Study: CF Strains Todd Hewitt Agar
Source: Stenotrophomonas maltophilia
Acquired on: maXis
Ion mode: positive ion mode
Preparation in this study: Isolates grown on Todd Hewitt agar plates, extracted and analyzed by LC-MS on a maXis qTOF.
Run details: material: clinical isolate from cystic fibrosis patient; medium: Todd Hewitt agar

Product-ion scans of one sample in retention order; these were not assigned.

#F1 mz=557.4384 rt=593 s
peak_mz:
85.027, 103.034, 124.083, 149.059, 167.067, 171.100, 191.100, 193.123, 205.177, 223.131, 236.132, 243.182, 254.133, 413.274, 414.261, 443.286, 448.262, 499.362, 500.379, 554.865, 555.413, 557.439
I(rel):
99, 75, 81, 80, 100, 87, 95, 117, 142, 76, 89, 82, 82, 95, 113, 131, 120, 108, 77, 76, 129, 999

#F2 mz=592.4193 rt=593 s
peak_mz:
86.097, 93.913, 190.122, 199.127, 200.134, 201.115, 226.124, 245.114, 276.153, 277.179, 286.145, 287.140, 304.159, 305.184, 310.309, 329.192, 361.221, 407.223, 413.267, 414.268, 462.280, 592.416
I(rel):
127, 163, 369, 999, 344, 129, 141, 218, 149, 143, 238, 367, 274, 149, 183, 129, 175, 197, 222, 230, 207, 151

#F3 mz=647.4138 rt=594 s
peak_mz:
140.964, 157.119, 235.131, 251.087, 261.109, 263.128, 280.116, 281.138, 345.173, 475.270, 492.354, 535.288, 538.331, 585.375, 587.393, 588.395, 589.399, 605.054, 644.405, 645.437, 645.535, 647.414
I(rel):
132, 224, 271, 160, 170, 326, 130, 432, 134, 194, 149, 160, 305, 158, 330, 153, 175, 149, 155, 279, 155, 999

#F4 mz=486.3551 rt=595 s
peak_mz:
80.047, 149.067, 164.082, 167.070, 167.106, 184.881, 201.085, 209.076, 222.950, 253.178, 262.105, 265.075, 301.179, 312.296, 350.962, 374.227, 375.074, 375.232, 376.233, 383.067, 430.342, 486.354
I(rel):
88, 99, 97, 71, 75, 99, 71, 79, 105, 76, 149, 76, 103, 82, 100, 353, 82, 178, 71, 79, 75, 999

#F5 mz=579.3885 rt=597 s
peak_mz:
120.101, 133.093, 135.091, 187.096, 207.097, 229.122, 242.290, 249.138, 283.263, 301.132, 356.143, 361.078, 435.231, 451.273, 465.253, 467.263, 519.408, 521.314, 523.340, 577.372, 577.513, 579.388
I(rel):
47, 64, 54, 46, 46, 44, 60, 49, 53, 49, 46, 51, 46, 46, 127, 256, 55, 46, 51, 435, 45, 999

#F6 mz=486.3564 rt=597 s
peak_mz:
107.083, 135.005, 181.083, 190.897, 195.087, 238.002, 240.123, 243.858, 253.159, 262.106, 266.064, 289.148, 314.803, 372.017, 374.231, 375.238, 377.200, 421.343, 429.280, 453.447, 483.358, 486.356
I(rel):
125, 99, 158, 130, 112, 130, 95, 112, 143, 225, 104, 115, 95, 145, 357, 97, 138, 97, 117, 102, 216, 999

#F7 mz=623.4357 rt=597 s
peak_mz:
107.969, 175.154, 229.140, 233.175, 250.137, 278.139, 284.809, 285.811, 292.159, 338.157, 369.876, 390.264, 398.184, 450.283, 487.364, 509.295, 510.305, 511.306, 562.413, 620.381, 621.422, 623.436
I(rel):
291, 279, 326, 334, 295, 838, 326, 287, 728, 610, 283, 334, 555, 488, 346, 275, 999, 264, 334, 676, 484, 751

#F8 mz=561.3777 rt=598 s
peak_mz:
90.979, 125.020, 132.104, 162.994, 185.135, 209.128, 237.110, 251.199, 274.103, 303.164, 319.125, 355.187, 449.250, 450.265, 451.263, 489.421, 500.361, 558.430, 559.392, 559.477, 559.516, 561.377
I(rel):
91, 77, 77, 95, 77, 80, 202, 97, 85, 80, 79, 95, 208, 157, 112, 85, 79, 109, 294, 90, 130, 999

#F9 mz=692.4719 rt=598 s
peak_mz:
87.046, 190.895, 192.919, 199.123, 228.093, 270.976, 284.818, 336.278, 348.181, 396.272, 408.204, 498.339, 499.331, 520.313, 610.464, 632.450, 633.462, 689.291, 689.520, 690.520, 690.638, 692.469
I(rel):
209, 134, 107, 105, 192, 107, 104, 104, 122, 125, 145, 128, 134, 162, 180, 320, 214, 140, 357, 293, 122, 999

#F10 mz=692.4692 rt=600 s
peak_mz:
85.031, 182.084, 238.138, 320.218, 355.104, 358.769, 386.213, 408.218, 414.295, 498.347, 520.325, 564.510, 610.471, 610.720, 611.466, 613.480, 632.449, 633.449, 634.451, 689.516, 690.519, 692.470
I(rel):
63, 47, 49, 45, 51, 52, 71, 51, 60, 72, 80, 61, 124, 49, 101, 47, 348, 177, 90, 303, 156, 999

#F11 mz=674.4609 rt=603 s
peak_mz:
88.026, 100.075, 145.115, 156.142, 158.013, 193.084, 221.079, 237.080, 239.095, 255.088, 257.099, 290.183, 293.169, 294.183, 301.104, 311.152, 441.307, 562.332, 617.400, 619.396, 672.450, 674.458
I(rel):
89, 92, 86, 125, 91, 142, 103, 180, 219, 93, 107, 96, 115, 96, 86, 152, 90, 87, 89, 112, 129, 999

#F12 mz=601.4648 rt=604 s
peak_mz:
129.057, 171.097, 182.891, 229.007, 233.112, 252.125, 276.159, 284.122, 284.267, 314.880, 323.192, 373.163, 421.249, 428.278, 440.338, 444.725, 495.592, 519.366, 542.339, 545.398, 574.449, 601.462
I(rel):
113, 89, 89, 91, 91, 89, 144, 115, 107, 118, 99, 116, 183, 113, 107, 89, 99, 89, 95, 99, 91, 999

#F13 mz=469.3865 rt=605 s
peak_mz:
140.957, 162.902, 176.063, 177.051, 183.836, 184.890, 187.093, 198.956, 233.122, 239.162, 242.283, 303.128, 331.233, 371.161, 371.445, 377.403, 425.288, 431.340, 445.308, 460.798, 466.527, 469.385
I(rel):
75, 70, 110, 97, 85, 83, 90, 68, 82, 108, 82, 70, 142, 67, 117, 75, 77, 77, 72, 80, 110, 999

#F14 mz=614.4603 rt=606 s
peak_mz:
175.054, 177.087, 185.080, 193.050, 218.146, 222.012, 244.152, 253.187, 269.119, 283.264, 284.213, 424.300, 458.381, 485.359, 494.419, 504.143, 508.329, 527.219, 558.407, 611.397, 612.396, 614.463
I(rel):
613, 537, 613, 999, 565, 565, 528, 594, 519, 556, 537, 584, 528, 547, 584, 575, 744, 537, 679, 519, 556, 537

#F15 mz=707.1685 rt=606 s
peak_mz:
135.002, 149.044, 163.075, 164.089, 223.062, 267.010, 285.006, 287.004, 299.063, 345.009, 355.066, 356.072, 357.070, 358.072, 359.029, 361.018, 372.105, 455.237, 599.399, 643.518, 663.462, 707.167
I(rel):
68, 132, 63, 76, 112, 65, 100, 85, 91, 63, 85, 71, 194, 115, 79, 124, 77, 68, 75, 64, 69, 999

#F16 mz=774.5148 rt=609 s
peak_mz:
205.125, 295.124, 306.166, 334.167, 334.202, 336.172, 351.187, 352.178, 391.195, 408.246, 528.330, 602.371, 657.488, 662.390, 714.495, 715.492, 763.581, 771.125, 771.508, 772.020, 772.495, 774.513
I(rel):
35, 45, 52, 112, 43, 29, 44, 60, 38, 47, 31, 68, 36, 50, 67, 103, 31, 30, 34, 30, 103, 999

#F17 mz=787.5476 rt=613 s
peak_mz:
156.950, 193.137, 216.120, 233.178, 252.884, 253.131, 283.120, 309.143, 311.116, 319.207, 323.162, 355.124, 384.166, 526.870, 594.424, 676.429, 705.553, 723.083, 727.533, 728.533, 732.495, 787.544
I(rel):
109, 109, 124, 111, 120, 108, 133, 131, 111, 122, 115, 113, 118, 109, 118, 162, 108, 153, 184, 239, 120, 999

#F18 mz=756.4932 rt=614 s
peak_mz:
87.046, 145.087, 157.121, 200.121, 203.128, 229.145, 243.948, 258.160, 296.185, 352.178, 352.241, 409.017, 409.252, 538.376, 539.375, 591.386, 611.105, 686.496, 688.480, 754.018, 754.537, 756.492
I(rel):
470, 328, 269, 423, 510, 463, 165, 165, 165, 265, 196, 172, 201, 172, 201, 196, 165, 161, 227, 314, 548, 999

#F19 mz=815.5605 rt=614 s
peak_mz:
115.070, 117.091, 118.088, 175.137, 186.124, 200.117, 233.173, 235.161, 244.163, 331.208, 360.257, 445.276, 447.279, 468.276, 476.338, 477.015, 636.450, 690.434, 710.538, 789.943, 813.528, 815.559
I(rel):
166, 524, 161, 164, 390, 188, 400, 169, 172, 169, 156, 175, 175, 172, 164, 183, 166, 166, 158, 185, 158, 999

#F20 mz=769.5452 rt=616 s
peak_mz:
288.155, 289.164, 304.146, 306.169, 316.153, 332.148, 334.164, 335.161, 352.175, 353.174, 371.172, 421.251, 422.255, 489.318, 600.353, 602.352, 700.881, 709.516, 712.473, 714.484, 749.706, 767.510
I(rel):
228, 195, 288, 266, 250, 239, 999, 269, 294, 195, 203, 288, 280, 209, 198, 209, 220, 258, 203, 373, 198, 244

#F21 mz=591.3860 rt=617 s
peak_mz:
177.090, 190.093, 193.047, 211.060, 212.062, 213.074, 267.129, 310.309, 311.313, 335.218, 391.282, 419.238, 474.296, 475.293, 479.259, 481.278, 531.366, 532.370, 533.375, 588.547, 589.429, 591.385
I(rel):
64, 64, 89, 351, 126, 107, 93, 64, 72, 122, 67, 290, 73, 75, 233, 85, 320, 208, 77, 90, 67, 999

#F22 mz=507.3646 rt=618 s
peak_mz:
173.055, 184.887, 194.055, 207.146, 276.306, 283.113, 283.704, 342.798, 347.299, 393.218, 394.232, 395.240, 396.242, 399.273, 417.283, 441.862, 449.294, 458.271, 487.829, 504.291, 505.351, 507.367
I(rel):
71, 129, 101, 74, 81, 84, 77, 86, 84, 175, 88, 271, 102, 71, 116, 94, 123, 84, 74, 100, 302, 999

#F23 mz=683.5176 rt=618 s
peak_mz:
234.145, 244.129, 251.090, 262.140, 278.135, 280.156, 288.121, 290.136, 302.211, 306.132, 308.148, 309.152, 310.157, 364.213, 365.212, 380.211, 516.331, 519.366, 571.373, 574.338, 576.353, 628.454
I(rel):
160, 143, 146, 176, 102, 133, 130, 267, 91, 242, 999, 326, 112, 242, 87, 111, 94, 168, 89, 239, 120, 244

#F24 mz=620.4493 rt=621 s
peak_mz:
80.947, 97.063, 176.066, 184.893, 190.124, 195.164, 199.141, 226.119, 276.120, 280.112, 284.822, 317.279, 323.166, 348.904, 350.194, 380.200, 420.302, 508.322, 509.328, 535.398, 618.526, 620.443
I(rel):
181, 183, 159, 189, 173, 167, 157, 167, 151, 183, 266, 178, 165, 154, 165, 186, 409, 337, 242, 170, 181, 999

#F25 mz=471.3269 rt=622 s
peak_mz:
80.947, 160.111, 160.138, 161.136, 173.126, 203.114, 206.113, 213.006, 213.165, 214.159, 222.108, 250.105, 288.228, 290.789, 304.008, 316.226, 362.230, 362.276, 363.234, 468.348, 469.394, 471.328
I(rel):
136, 423, 132, 136, 151, 126, 199, 113, 136, 119, 119, 207, 972, 136, 140, 297, 999, 153, 235, 115, 132, 582

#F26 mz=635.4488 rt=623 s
peak_mz:
115.074, 157.080, 194.867, 279.049, 283.265, 303.952, 363.165, 365.192, 371.169, 409.185, 411.201, 451.868, 475.279, 497.280, 505.322, 521.307, 522.318, 523.331, 524.324, 632.448, 633.432, 635.449
I(rel):
53, 61, 45, 45, 52, 46, 70, 44, 52, 54, 75, 45, 45, 48, 52, 167, 50, 157, 151, 68, 541, 999

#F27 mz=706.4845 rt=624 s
peak_mz:
89.994, 101.098, 183.960, 201.122, 223.144, 244.135, 262.104, 290.132, 306.126, 310.115, 318.137, 336.147, 345.183, 363.189, 446.327, 534.341, 551.323, 646.455, 703.356, 703.447, 703.500, 706.480
I(rel):
99, 106, 102, 187, 105, 111, 192, 100, 106, 110, 161, 146, 365, 181, 111, 110, 117, 160, 110, 110, 216, 999

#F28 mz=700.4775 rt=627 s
peak_mz:
220.168, 222.084, 241.070, 245.002, 267.090, 268.954, 282.096, 320.149, 339.189, 361.267, 387.171, 588.316, 588.352, 635.025, 640.464, 641.462, 675.510, 697.515, 698.447, 698.514, 698.953, 700.477
I(rel):
194, 143, 168, 166, 152, 138, 141, 658, 175, 152, 152, 182, 138, 161, 307, 178, 155, 434, 208, 277, 235, 999

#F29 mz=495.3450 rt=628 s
peak_mz:
90.973, 101.072, 115.104, 132.985, 140.912, 162.046, 162.904, 175.952, 207.186, 271.088, 318.787, 383.220, 384.212, 385.264, 392.352, 408.807, 455.308, 458.429, 493.209, 493.320, 493.542, 495.344
I(rel):
129, 131, 107, 129, 134, 116, 147, 99, 149, 114, 232, 392, 99, 96, 99, 99, 175, 101, 116, 112, 177, 999

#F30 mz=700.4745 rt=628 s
peak_mz:
84.892, 118.090, 133.083, 134.018, 135.010, 174.072, 184.887, 204.144, 256.160, 285.821, 303.149, 320.143, 563.497, 581.369, 585.401, 588.341, 640.454, 641.472, 697.511, 698.435, 698.498, 700.475
I(rel):
103, 91, 106, 91, 90, 94, 197, 92, 95, 98, 97, 349, 144, 92, 107, 139, 269, 123, 296, 148, 144, 999

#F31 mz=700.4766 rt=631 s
peak_mz:
133.083, 175.133, 208.938, 227.955, 240.098, 256.126, 257.150, 284.079, 293.171, 320.145, 369.164, 381.240, 410.259, 478.722, 527.129, 588.364, 589.367, 590.391, 591.370, 696.505, 698.455, 700.475
I(rel):
97, 99, 95, 80, 92, 95, 85, 84, 165, 358, 81, 98, 95, 84, 81, 97, 119, 87, 81, 108, 253, 999

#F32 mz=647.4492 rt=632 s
peak_mz:
90.981, 158.961, 162.051, 199.069, 204.062, 206.894, 284.811, 346.789, 347.272, 357.157, 439.280, 478.975, 505.440, 535.326, 537.331, 538.339, 560.527, 589.456, 589.537, 645.500, 645.943, 647.450
I(rel):
188, 139, 169, 150, 146, 141, 139, 169, 141, 183, 141, 160, 143, 212, 146, 197, 162, 181, 162, 153, 179, 999

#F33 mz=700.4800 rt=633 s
peak_mz:
161.041, 175.130, 204.062, 242.278, 246.148, 291.058, 293.164, 320.142, 323.192, 344.988, 365.774, 369.139, 392.206, 528.234, 546.645, 589.368, 597.393, 640.458, 641.461, 690.977, 698.965, 700.480
I(rel):
263, 236, 229, 236, 240, 240, 236, 359, 236, 248, 244, 255, 236, 275, 259, 454, 240, 347, 313, 259, 240, 999

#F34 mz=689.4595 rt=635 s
peak_mz:
110.033, 158.963, 160.143, 190.910, 216.929, 235.136, 235.160, 255.282, 263.128, 306.207, 309.137, 310.131, 363.188, 461.404, 477.300, 578.339, 619.807, 686.451, 687.444, 687.483, 687.859, 689.460
I(rel):
95, 100, 92, 100, 123, 173, 115, 100, 186, 94, 335, 105, 108, 99, 94, 152, 107, 144, 105, 137, 107, 999

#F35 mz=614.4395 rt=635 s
peak_mz:
177.090, 183.060, 184.898, 193.084, 203.071, 211.055, 221.076, 242.085, 264.046, 268.194, 281.298, 282.284, 309.320, 312.313, 390.194, 436.708, 502.312, 504.322, 588.875, 611.382, 612.444, 614.436
I(rel):
153, 125, 134, 130, 298, 127, 145, 125, 130, 158, 205, 183, 134, 177, 287, 138, 330, 155, 138, 130, 166, 999

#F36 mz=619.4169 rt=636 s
peak_mz:
149.922, 176.066, 234.895, 297.166, 323.242, 341.238, 377.166, 378.272, 396.187, 398.331, 426.332, 507.293, 508.303, 512.844, 538.453, 559.506, 575.397, 605.068, 617.394, 617.444, 617.585, 619.418
I(rel):
75, 95, 79, 86, 89, 78, 140, 74, 79, 83, 89, 297, 218, 78, 78, 87, 83, 73, 147, 221, 74, 999

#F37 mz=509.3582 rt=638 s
peak_mz:
53.917, 140.956, 149.015, 171.005, 194.134, 213.116, 219.209, 228.062, 260.854, 284.812, 298.167, 341.127, 371.160, 381.211, 383.213, 397.229, 397.270, 398.244, 410.265, 462.432, 469.337, 509.358
I(rel):
75, 73, 78, 69, 65, 82, 73, 93, 70, 70, 80, 72, 165, 83, 68, 173, 67, 128, 73, 68, 107, 999

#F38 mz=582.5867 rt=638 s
peak_mz:
51.015, 101.937, 103.038, 107.977, 135.007, 165.007, 184.886, 226.944, 230.205, 243.934, 254.253, 279.041, 281.290, 282.279, 299.308, 300.306, 321.160, 337.183, 367.168, 444.727, 479.002, 537.532
I(rel):
175, 166, 125, 130, 154, 154, 127, 135, 132, 130, 132, 156, 341, 999, 577, 132, 130, 154, 132, 151, 149, 199

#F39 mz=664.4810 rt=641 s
peak_mz:
87.042, 110.059, 118.077, 173.166, 239.153, 252.025, 262.142, 290.199, 371.161, 380.209, 418.150, 438.385, 440.223, 492.375, 500.185, 508.374, 510.564, 552.352, 553.359, 572.166, 661.467, 664.486
I(rel):
107, 119, 109, 133, 115, 122, 117, 152, 111, 133, 107, 146, 219, 113, 113, 124, 196, 347, 139, 119, 300, 999

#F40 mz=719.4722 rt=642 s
peak_mz:
162.049, 170.967, 184.897, 205.193, 215.097, 219.099, 264.105, 265.068, 266.848, 283.088, 285.093, 298.975, 303.139, 352.815, 371.234, 477.318, 503.314, 715.524, 716.529, 717.420, 717.521, 719.474
I(rel):
185, 156, 166, 154, 185, 177, 166, 281, 156, 154, 148, 148, 151, 151, 161, 148, 148, 219, 185, 169, 393, 999

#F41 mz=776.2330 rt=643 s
peak_mz:
220.906, 223.062, 224.070, 263.098, 281.048, 285.009, 299.063, 300.062, 301.068, 339.036, 355.069, 356.069, 357.064, 359.025, 361.024, 365.728, 371.105, 372.100, 373.096, 429.086, 430.082, 445.117
I(rel):
132, 391, 159, 141, 161, 145, 302, 172, 154, 130, 999, 454, 136, 270, 192, 129, 436, 217, 134, 244, 156, 384

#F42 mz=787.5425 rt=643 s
peak_mz:
87.046, 88.049, 108.087, 139.115, 261.173, 371.000, 489.305, 520.338, 702.540, 705.201, 705.539, 706.538, 727.528, 728.521, 729.549, 784.193, 784.602, 785.190, 785.519, 786.012, 786.041, 787.545
I(rel):
139, 93, 101, 81, 82, 85, 107, 99, 85, 92, 114, 97, 393, 156, 89, 103, 88, 152, 186, 161, 182, 999

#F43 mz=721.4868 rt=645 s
peak_mz:
195.103, 231.063, 247.135, 251.151, 267.087, 279.122, 309.324, 313.175, 368.070, 417.097, 453.285, 479.262, 533.382, 549.354, 607.344, 609.367, 637.422, 661.482, 662.459, 679.562, 719.469, 721.486
I(rel):
123, 93, 89, 96, 269, 106, 155, 92, 99, 93, 95, 99, 92, 127, 96, 99, 93, 263, 105, 100, 799, 999

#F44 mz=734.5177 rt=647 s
peak_mz:
163.113, 207.134, 271.146, 272.152, 315.184, 358.250, 376.177, 376.238, 429.275, 450.243, 473.270, 524.139, 535.298, 562.375, 563.384, 569.306, 569.457, 673.487, 731.402, 731.477, 732.422, 734.512
I(rel):
289, 135, 158, 128, 142, 147, 149, 144, 144, 243, 142, 149, 163, 247, 243, 140, 147, 199, 156, 151, 227, 999

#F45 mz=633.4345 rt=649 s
peak_mz:
90.977, 109.100, 132.099, 163.053, 172.038, 173.101, 176.070, 184.889, 200.137, 239.111, 242.851, 253.103, 269.999, 292.043, 372.056, 458.333, 466.266, 521.307, 578.379, 621.559, 631.399, 633.434
I(rel):
66, 65, 68, 76, 76, 81, 67, 64, 90, 64, 67, 110, 76, 74, 74, 65, 79, 182, 73, 79, 75, 999

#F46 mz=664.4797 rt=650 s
peak_mz:
226.953, 234.148, 300.118, 324.144, 362.197, 372.257, 380.213, 436.278, 440.237, 441.237, 446.326, 492.329, 510.573, 535.336, 550.375, 552.357, 553.356, 604.469, 661.473, 661.558, 662.498, 664.480
I(rel):
76, 84, 61, 140, 67, 71, 89, 62, 103, 72, 90, 97, 75, 73, 249, 362, 187, 100, 66, 66, 999, 857

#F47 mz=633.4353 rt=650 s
peak_mz:
162.074, 175.133, 184.908, 226.951, 252.129, 317.171, 350.214, 372.220, 377.844, 381.012, 409.183, 429.275, 465.313, 487.320, 521.307, 522.309, 523.319, 529.547, 631.404, 631.487, 631.526, 633.435
I(rel):
42, 46, 47, 60, 52, 42, 48, 43, 50, 53, 97, 45, 51, 48, 217, 184, 72, 54, 124, 50, 63, 999

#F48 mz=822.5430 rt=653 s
peak_mz:
132.101, 133.067, 186.123, 216.110, 281.102, 283.118, 321.140, 323.112, 339.258, 352.796, 364.169, 485.400, 514.931, 744.588, 760.533, 761.507, 761.551, 818.556, 818.569, 819.518, 820.540, 822.543
I(rel):
269, 198, 162, 179, 255, 922, 162, 241, 174, 191, 167, 157, 155, 169, 217, 315, 191, 198, 169, 703, 708, 999

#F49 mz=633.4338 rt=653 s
peak_mz:
125.062, 139.110, 151.074, 173.087, 185.898, 195.062, 242.071, 242.279, 360.855, 409.184, 457.331, 506.167, 521.308, 522.314, 522.428, 523.322, 524.325, 577.378, 578.374, 579.380, 631.406, 633.434
I(rel):
32, 24, 25, 26, 24, 26, 48, 26, 23, 55, 24, 23, 207, 80, 26, 62, 37, 41, 35, 31, 44, 999

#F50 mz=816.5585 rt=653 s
peak_mz:
175.138, 200.119, 218.919, 229.142, 251.148, 283.116, 293.170, 323.116, 335.148, 362.159, 364.170, 379.174, 388.235, 436.244, 641.624, 701.508, 756.548, 757.525, 813.565, 814.541, 815.030, 816.558
I(rel):
47, 38, 37, 40, 36, 91, 208, 48, 36, 40, 43, 52, 37, 40, 38, 37, 95, 42, 47, 247, 91, 999

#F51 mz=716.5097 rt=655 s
peak_mz:
185.140, 207.140, 212.099, 222.155, 255.062, 265.762, 335.220, 391.280, 392.285, 461.281, 477.310, 480.324, 488.348, 525.861, 633.446, 634.505, 666.875, 669.414, 694.838, 712.570, 713.470, 716.509
I(rel):
119, 121, 123, 121, 123, 138, 269, 409, 138, 138, 123, 125, 133, 123, 142, 131, 146, 166, 125, 125, 150, 999

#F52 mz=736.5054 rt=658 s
peak_mz:
115.912, 193.100, 195.101, 226.948, 237.080, 239.086, 247.097, 297.098, 342.709, 378.181, 409.257, 426.765, 430.350, 521.386, 622.383, 675.480, 676.476, 719.300, 733.484, 734.000, 734.514, 736.500
I(rel):
165, 150, 243, 280, 199, 364, 152, 204, 158, 202, 206, 158, 152, 199, 193, 295, 150, 210, 821, 280, 999, 889

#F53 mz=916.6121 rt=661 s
peak_mz:
117.092, 136.857, 233.168, 263.123, 291.216, 349.257, 390.184, 406.755, 421.892, 431.348, 452.903, 508.804, 553.394, 600.400, 722.486, 730.566, 748.536, 811.563, 851.537, 851.875, 914.600, 916.616
I(rel):
124, 93, 95, 100, 107, 104, 93, 106, 109, 100, 95, 95, 164, 95, 93, 107, 93, 96, 106, 104, 96, 999

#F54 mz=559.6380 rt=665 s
peak_mz:
139.070, 153.151, 158.995, 162.094, 175.073, 184.926, 185.933, 283.353, 315.251, 316.246, 317.245, 324.242, 325.069, 345.058, 390.276, 397.363, 417.401, 442.517, 457.379, 515.442, 557.580, 559.639
I(rel):
47, 50, 54, 39, 60, 41, 45, 53, 50, 55, 48, 55, 48, 42, 51, 44, 46, 48, 65, 174, 64, 999

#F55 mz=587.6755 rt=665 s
peak_mz:
96.873, 115.099, 135.029, 186.161, 216.970, 247.253, 248.922, 282.327, 285.874, 297.251, 299.339, 304.903, 323.026, 403.342, 408.907, 451.441, 459.421, 561.476, 565.511, 585.509, 585.567, 587.676
I(rel):
100, 85, 86, 127, 86, 80, 112, 94, 80, 83, 80, 80, 92, 85, 98, 89, 89, 83, 94, 154, 89, 999

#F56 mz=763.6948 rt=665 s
peak_mz:
115.103, 117.115, 177.152, 229.192, 243.898, 280.213, 310.209, 321.160, 372.322, 398.937, 423.320, 426.311, 461.038, 536.471, 539.954, 540.388, 629.622, 704.939, 728.078, 761.016, 761.689, 763.694
I(rel):
149, 154, 165, 165, 167, 144, 167, 170, 154, 146, 162, 146, 146, 162, 183, 154, 144, 144, 180, 191, 217, 999

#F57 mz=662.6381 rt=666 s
peak_mz:
105.015, 166.125, 174.177, 263.851, 284.878, 291.245, 291.704, 336.252, 345.288, 371.325, 378.350, 402.244, 420.405, 433.886, 510.673, 531.517, 532.527, 550.496, 551.487, 615.104, 659.787, 662.640
I(rel):
52, 52, 48, 42, 42, 46, 43, 97, 66, 45, 43, 47, 100, 52, 42, 63, 56, 86, 93, 48, 43, 999

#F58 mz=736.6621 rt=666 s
peak_mz:
105.952, 165.130, 175.113, 193.129, 195.163, 237.118, 239.144, 257.156, 258.158, 264.191, 603.600, 623.494, 623.535, 647.565, 673.629, 683.878, 732.671, 732.683, 732.702, 733.645, 734.660, 736.664
I(rel):
93, 103, 172, 95, 95, 185, 477, 155, 126, 95, 112, 111, 156, 120, 139, 98, 117, 128, 137, 616, 397, 999

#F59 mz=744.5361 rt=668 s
peak_mz:
117.094, 132.109, 145.086, 186.123, 235.157, 239.054, 262.169, 313.115, 329.779, 363.218, 433.316, 442.271, 459.033, 461.212, 476.874, 524.292, 554.681, 632.413, 685.452, 685.525, 742.526, 744.536
I(rel):
96, 115, 100, 105, 129, 93, 95, 119, 101, 108, 112, 108, 105, 96, 115, 95, 120, 194, 127, 101, 248, 999

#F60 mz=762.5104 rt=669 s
peak_mz:
81.031, 86.097, 87.046, 99.079, 117.085, 157.122, 176.078, 206.136, 215.165, 244.177, 247.825, 258.161, 429.302, 493.442, 499.337, 549.351, 575.324, 721.001, 759.447, 760.529, 760.596, 762.513
I(rel):
219, 193, 239, 226, 196, 538, 256, 418, 339, 229, 209, 216, 212, 196, 206, 199, 236, 199, 216, 415, 382, 999

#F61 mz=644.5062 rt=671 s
peak_mz:
139.076, 167.072, 183.062, 193.048, 195.064, 209.077, 211.059, 213.074, 214.077, 229.070, 253.065, 286.146, 304.152, 341.196, 378.224, 475.308, 535.322, 536.327, 537.335, 587.433, 641.445, 642.470
I(rel):
260, 190, 215, 613, 257, 204, 929, 999, 379, 842, 351, 246, 276, 248, 227, 236, 751, 400, 447, 337, 192, 288

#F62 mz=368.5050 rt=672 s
peak_mz:
96.073, 111.862, 135.028, 162.089, 176.105, 183.230, 184.930, 185.238, 199.169, 205.165, 206.077, 206.114, 227.010, 229.287, 308.090, 310.187, 312.390, 324.287, 324.395, 326.397, 342.226, 366.787
I(rel):
535, 272, 394, 552, 368, 535, 999, 342, 701, 473, 280, 491, 447, 543, 245, 263, 447, 368, 780, 430, 456, 210

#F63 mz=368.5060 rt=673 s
peak_mz:
95.111, 144.172, 162.084, 163.033, 166.193, 173.055, 177.108, 183.219, 184.928, 185.021, 200.242, 201.019, 311.719, 324.394, 325.405, 330.395, 365.367
I(rel):
509, 557, 500, 999, 480, 567, 317, 327, 490, 269, 500, 403, 346, 442, 788, 624, 327
